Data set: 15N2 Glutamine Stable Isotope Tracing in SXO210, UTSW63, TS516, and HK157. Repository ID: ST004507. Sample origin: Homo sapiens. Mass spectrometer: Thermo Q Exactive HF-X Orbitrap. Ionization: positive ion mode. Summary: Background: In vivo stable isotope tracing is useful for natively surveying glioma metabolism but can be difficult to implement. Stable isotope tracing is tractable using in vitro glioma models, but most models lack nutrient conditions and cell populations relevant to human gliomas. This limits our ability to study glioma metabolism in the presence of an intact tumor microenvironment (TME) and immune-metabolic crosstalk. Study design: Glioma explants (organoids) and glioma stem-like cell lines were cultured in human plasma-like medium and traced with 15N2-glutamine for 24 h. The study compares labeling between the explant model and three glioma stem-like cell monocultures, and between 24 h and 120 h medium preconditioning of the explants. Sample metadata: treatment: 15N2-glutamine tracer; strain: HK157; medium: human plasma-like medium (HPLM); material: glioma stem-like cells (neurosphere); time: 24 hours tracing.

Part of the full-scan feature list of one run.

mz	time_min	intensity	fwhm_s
104.107	7.78	8.1e5	8
251.036	7.78	7.2e5	5
316.981	7.78	7.0e5	6
348.929	7.78	6.7e5	6
271.142	7.78	6.1e5	13
479.951	7.78	4.6e5	5
149.036	7.78	4.4e5	10
103.065	7.78	4.3e5	11
420.013	7.78	3.9e5	5
364.903	7.78	3.8e5	5
463.977	7.78	3.6e5	6
143.048	7.78	3.6e5	6
147.076	7.80	7.0e7	9
148.073	7.80	6.5e7	9
130.050	7.80	6.4e7	5
250.050	7.80	9.3e5	9
365.104	7.80	5.2e5	5
149.104	7.80	4.9e5	8
101.071	7.80	4.7e5	10
224.840	7.80	4.1e5	6
441.995	7.80	3.5e5	5
130.050	7.84	4.0e7	9
131.047	7.86	5.4e7	9
171.052	7.86	4.2e6	7
169.058	7.86	3.8e6	7
170.055	7.86	3.7e6	7
187.026	7.86	3.1e6	7
185.032	7.86	2.6e6	7
186.029	7.86	2.5e6	7
192.037	7.86	1.2e6	7
149.076	7.86	1.1e6	6
147.080	7.86	4.2e5	8
193.034	7.88	1.3e6	7
664.113	7.88	1.1e6	11
209.007	7.88	1.0e6	7
191.040	7.88	1.0e6	7
208.010	7.88	9.1e5	7
207.013	7.88	7.0e5	9
148.077	7.88	3.6e5	6
361.084	7.88	3.5e5	6
85.041	7.90	9.1e6	5
104.107	7.94	4.6e6	6
131.047	7.95	7.7e6	5
104.070	7.95	8.7e5	8
76.039	7.95	6.7e5	3
80.948	7.95	3.5e5	12
122.081	7.97	4.2e6	7
134.057	7.97	3.9e5	3
133.061	7.99	6.0e6	7
177.024	7.99	9.1e5	7
192.998	7.99	7.0e5	5
155.042	8.01	1.2e6	7
118.086	8.03	2.3e6	24
76.039	8.05	7.6e6	8
118.061	8.07	4.2e5	7
88.075	8.09	5.6e5	103
104.107	8.11	1.2e7	8
206.055	8.13	4.6e6	9
106.050	8.13	4.5e6	3
83.060	8.13	1.2e6	21
184.073	8.15	1.0e8	7
262.050	8.15	4.8e6	6
222.028	8.15	3.9e6	8
367.138	8.15	3.7e6	6
159.076	8.15	9.0e5	3
86.096	8.15	7.9e5	7
271.142	8.15	5.1e5	12
389.120	8.15	4.1e5	6
124.999	8.15	4.0e5	7
535.119	8.15	3.5e5	8
308.091	8.17	3.2e7	8
106.050	8.17	9.5e6	5
309.087	8.17	4.2e6	7
216.062	8.17	7.0e5	8
513.137	8.17	6.1e5	7
88.039	8.17	4.2e5	7
179.048	8.17	4.0e5	9
148.060	8.19	1.1e7	3
330.072	8.19	8.3e6	9
346.046	8.19	5.9e6	9
331.069	8.19	1.2e6	9
198.084	8.19	8.8e5	3
347.043	8.19	7.5e5	10
368.028	8.19	5.7e5	10
84.044	8.21	4.6e6	3
352.054	8.21	7.3e5	11
130.050	8.23	9.0e6	3
374.036	8.23	5.1e5	9
390.009	8.23	4.0e5	10
176.103	8.24	1.4e7	7
84.044	8.26	2.4e7	3
104.107	8.26	1.4e7	8
159.076	8.26	9.2e6	7
122.081	8.26	7.4e6	9
85.041	8.26	7.1e6	5
131.047	8.26	6.4e6	5
102.055	8.26	5.8e6	5
214.058	8.26	5.8e6	8
198.084	8.26	4.2e6	7
365.104	8.26	9.0e5	18
113.070	8.26	7.9e5	7
231.061	8.26	4.2e5	13
208.994	8.26	3.4e5	8
148.060	8.28	1.3e8	7
149.057	8.28	4.2e7	7
84.044	8.28	2.5e7	6
130.050	8.28	2.4e7	6
212.094	8.28	5.6e6	13
192.024	8.28	2.2e6	7
103.052	8.28	1.2e6	7
170.042	8.28	8.2e5	6
186.015	8.28	6.2e5	7
193.021	8.28	6.2e5	7
234.076	8.28	5.9e5	13
381.078	8.28	5.9e5	15
80.049	8.28	4.0e5	6
250.050	8.30	2.2e6	14
207.997	8.30	1.1e6	8
269.017	8.30	6.2e5	15
361.058	8.30	3.4e5	6
122.081	8.32	7.9e6	6
104.107	8.34	1.2e7	7
134.044	8.34	5.9e5	6
162.076	8.36	1.3e6	6
104.107	8.40	1.0e7	13
134.045	8.42	9.4e6	7
135.042	8.42	2.6e6	6
178.008	8.42	1.1e6	7
193.982	8.42	7.0e5	7
88.039	8.42	6.8e5	7
83.060	8.48	9.5e5	14
75.055	8.48	5.8e5	39
315.079	8.50	1.7e6	7
353.026	8.50	1.5e6	8
368.999	8.50	4.4e5	8
331.044	8.51	4.7e6	8
128.953	8.53	4.1e5	11
144.927	8.55	4.7e5	13
142.026	8.65	7.1e6	7
164.008	8.65	2.0e6	9
185.990	8.65	8.2e5	9
201.964	8.65	7.7e5	8
142.026	8.69	5.6e6	6
88.076	8.71	6.6e5	12
106.086	8.75	2.9e6	6
118.086	8.75	2.3e6	21
399.143	8.75	1.1e6	17
250.050	8.77	2.3e6	16
89.071	8.77	1.6e6	61
203.052	8.77	1.5e6	6
122.081	8.79	9.5e6	8
234.076	8.79	1.0e6	14
339.037	8.79	9.8e5	10
198.037	8.79	8.9e5	3
376.992	8.79	3.6e5	21
317.056	8.81	8.3e6	9
122.081	8.83	8.3e6	5
198.037	8.83	2.2e6	5
214.010	8.83	7.1e5	6
220.018	8.83	4.0e5	7
199.034	8.85	3.6e5	6
263.123	8.86	4.7e6	7
106.086	8.86	4.6e6	9
89.071	8.86	1.6e6	5
88.075	8.86	7.5e5	26
264.120	8.86	5.0e5	8
245.056	8.88	2.5e6	10
83.060	8.88	7.5e5	7
136.048	8.88	3.4e5	7
212.043	8.90	2.4e7	8
223.074	8.90	1.2e7	10
261.030	8.90	3.2e6	9
132.076	8.90	1.9e6	6
234.024	8.90	1.4e6	9
88.021	8.90	1.4e6	9
216.014	8.90	1.1e6	9
249.998	8.90	9.5e5	8
184.073	8.90	8.3e5	17
114.066	8.90	5.8e5	8
237.996	8.90	4.2e5	9
423.077	8.90	4.1e5	6
253.970	8.90	3.5e5	9
212.095	8.92	4.7e6	20
315.079	8.92	4.5e6	12
134.027	8.92	5.4e5	9
224.071	8.92	3.4e5	7
331.053	8.92	3.4e5	10
122.081	8.98	8.3e6	5
355.010	8.98	1.5e6	8
359.006	8.98	4.5e5	7
83.060	9.00	1.1e6	52
350.015	9.04	2.1e6	11
89.071	9.04	1.8e6	13
371.996	9.06	5.2e5	9
122.081	9.16	8.4e6	6
75.055	9.18	6.0e5	43
291.129	9.18	3.4e5	7
315.079	9.22	2.9e6	7
283.018	9.22	2.1e6	8
98.984	9.22	2.1e6	8
305.000	9.22	8.8e5	9
320.974	9.22	6.4e5	9
298.992	9.22	3.7e5	8
89.071	9.23	1.8e6	11
122.081	9.25	8.4e6	11
171.148	9.29	5.3e5	225
122.081	9.43	7.2e6	12
231.062	9.43	3.7e6	13
269.017	9.43	8.1e5	16
253.044	9.43	5.3e5	14
118.086	9.45	2.3e6	7
89.071	9.45	1.8e6	15
89.071	9.49	1.5e6	7
88.076	9.53	5.6e5	31
122.081	9.57	7.9e6	19
122.081	9.63	7.6e6	7
171.149	9.66	4.6e5	8
90.091	9.76	3.8e5	11
128.953	9.84	8.1e5	51
90.091	9.84	5.8e5	14
88.075	9.84	5.5e5	14
171.149	9.84	4.5e5	12
75.055	9.86	6.5e5	44
83.060	9.90	8.5e5	14
122.081	9.92	6.6e6	5
613.157	9.96	5.9e5	11
315.079	9.98	5.9e5	9
122.081	10.00	8.2e6	15
508.998	10.00	5.2e5	13
132.076	10.00	3.5e5	5
508.002	10.02	1.7e6	13
509.995	10.02	4.4e5	13
122.081	10.06	8.1e6	6
118.086	10.08	2.5e6	19
83.060	10.08	8.1e5	6
88.075	10.10	5.3e5	18
89.071	10.19	1.7e6	12
118.086	10.23	2.6e6	18
144.927	10.25	1.1e6	27
160.901	10.25	5.0e5	53
128.953	10.27	9.0e5	15
83.060	10.29	8.3e5	18
78.955	10.29	3.4e5	88
122.081	10.35	8.0e6	6
86.096	10.39	3.3e5	57
122.081	10.41	8.4e6	8
327.079	10.41	2.7e6	7
343.053	10.41	2.4e6	6
315.079	10.43	6.9e6	9
305.097	10.43	1.3e6	8
148.060	10.43	5.7e5	9
331.053	10.43	3.9e5	9
84.044	10.43	3.4e5	11
89.071	10.45	2.0e6	18
83.060	10.45	7.2e5	25
130.049	10.45	4.1e5	8
293.097	10.47	2.0e7	6
263.086	10.47	1.8e6	6
142.938	10.47	1.7e6	8
308.090	10.47	6.1e5	9
180.894	10.47	5.4e5	8
235.091	10.47	5.0e5	6
132.065	10.47	4.0e5	6
212.095	10.49	2.8e6	50
118.086	10.49	2.5e6	8
160.060	10.49	9.9e5	6
158.912	10.49	8.8e5	8
278.861	10.49	8.2e5	7
83.060	10.49	7.8e5	5
262.887	10.49	5.9e5	6
164.920	10.51	5.3e5	12
316.082	10.51	3.5e5	11
180.894	10.53	6.4e5	5
171.149	10.55	4.8e5	63
75.055	10.58	5.2e5	101
122.081	10.60	7.4e6	8
144.927	10.66	1.2e6	131
160.901	10.76	4.9e5	83
122.081	10.80	7.5e6	11
89.071	10.82	2.0e6	8
83.060	10.88	8.0e5	18
128.953	10.90	9.8e5	90
131.118	10.92	2.9e6	21
118.086	10.92	2.6e6	8
114.091	10.92	1.1e6	29
186.034	10.98	7.7e5	27
171.149	11.00	4.5e5	7
89.071	11.02	2.0e6	11
88.075	11.02	5.8e5	46
122.081	11.03	7.9e6	7
118.086	11.03	2.4e6	11
171.149	11.15	4.1e5	6
83.060	11.17	6.3e5	8
88.075	11.21	5.0e5	22
122.081	11.25	7.9e6	12
118.086	11.27	2.6e6	23
83.060	11.27	7.3e5	5
122.081	11.41	7.4e6	6
122.081	11.46	7.3e6	11
89.071	11.52	1.9e6	7
83.060	11.60	7.0e5	26
118.086	11.62	2.7e6	20
88.075	11.62	5.2e5	63
89.071	11.64	2.1e6	16
122.081	11.70	8.0e6	12
83.060	11.72	5.3e5	7
122.081	11.82	7.6e6	11
116.070	11.82	1.6e6	20
133.097	11.84	1.6e6	20
171.149	11.84	5.0e5	53
89.071	11.87	2.1e6	8
118.086	11.89	2.5e6	6
89.071	11.95	2.0e6	7
160.901	11.97	3.5e5	144
122.081	11.99	7.5e6	8
128.953	12.11	6.8e5	20
118.086	12.17	2.2e6	8
171.149	12.19	4.7e5	22
118.086	12.21	2.6e6	12
89.071	12.21	2.2e6	12
122.081	12.32	7.5e6	8
89.071	12.32	2.1e6	8
118.086	12.38	2.4e6	9
118.086	12.42	2.4e6	4
75.055	12.46	5.9e5	48
122.081	12.56	7.8e6	16
89.071	12.56	2.2e6	14
118.086	12.58	2.5e6	11
128.953	12.60	6.6e5	124
83.060	12.62	6.4e5	123
130.086	12.79	5.5e5	5
250.050	12.83	5.3e5	51
322.076	12.85	1.8e6	9
344.058	12.85	1.7e6	9
360.031	12.85	6.6e5	9
212.095	12.87	2.3e6	229
122.081	12.89	8.9e6	13
118.086	12.89	2.6e6	13
147.113	12.91	3.5e6	8
89.071	12.91	2.2e6	7
84.081	12.93	8.8e5	11
130.086	12.95	1.3e6	18
88.075	12.97	5.2e5	43
89.071	12.99	2.6e6	5
162.034	13.01	4.5e5	53
118.086	13.04	2.3e6	8
122.081	13.18	9.2e6	13
118.086	13.24	2.8e6	6
89.071	13.24	2.5e6	11
171.148	13.34	4.6e5	19
122.081	13.36	8.4e6	6
89.071	13.38	2.4e6	5
122.081	13.45	8.0e6	6
118.086	13.45	2.6e6	11
89.071	13.55	2.3e6	14
175.119	13.57	1.9e7	26
89.071	13.59	2.3e6	7
221.083	13.63	3.4e5	289
122.081	13.65	8.3e6	8
89.071	13.71	2.2e6	5
171.148	13.73	4.7e5	67
122.081	13.74	8.1e6	9
88.075	13.74	5.2e5	76
89.071	13.76	2.3e6	11
375.936	13.82	3.9e5	173
222.000	13.84	4.7e5	140
162.034	13.86	6.6e5	53
118.086	13.92	2.5e6	6
150.112	14.02	3.4e5	333
89.071	14.04	2.3e6	8
445.118	14.04	1.5e6	279
374.902	14.04	4.2e5	147
118.086	14.08	2.6e6	6
429.087	14.13	5.6e5	300
118.086	14.15	2.5e6	12
89.071	14.19	2.1e6	8
122.081	14.25	8.7e6	6
89.071	14.25	2.2e6	6
462.145	14.29	1.1e6	279
122.081	14.35	8.1e6	5
122.081	14.43	8.8e6	12
204.044	14.43	2.6e6	110
89.071	14.43	2.3e6	11
131.081	14.43	5.1e5	359
186.034	14.45	4.8e6	115
118.086	14.45	2.7e6	15
162.034	14.45	7.8e5	36
446.118	14.45	4.0e5	231
390.876	14.45	3.4e5	144
149.044	15.05	4.0e5	9
149.044	15.17	4.7e5	5
137.132	15.26	9.6e5	19
239.094	15.34	2.9e6	49
356.068	15.34	4.5e5	24
311.133	15.38	1.1e6	30
386.151	15.38	5.7e5	16
357.065	15.38	3.4e5	30
221.084	15.40	1.7e7	22
371.100	15.40	7.8e6	30
402.178	15.40	4.9e6	16
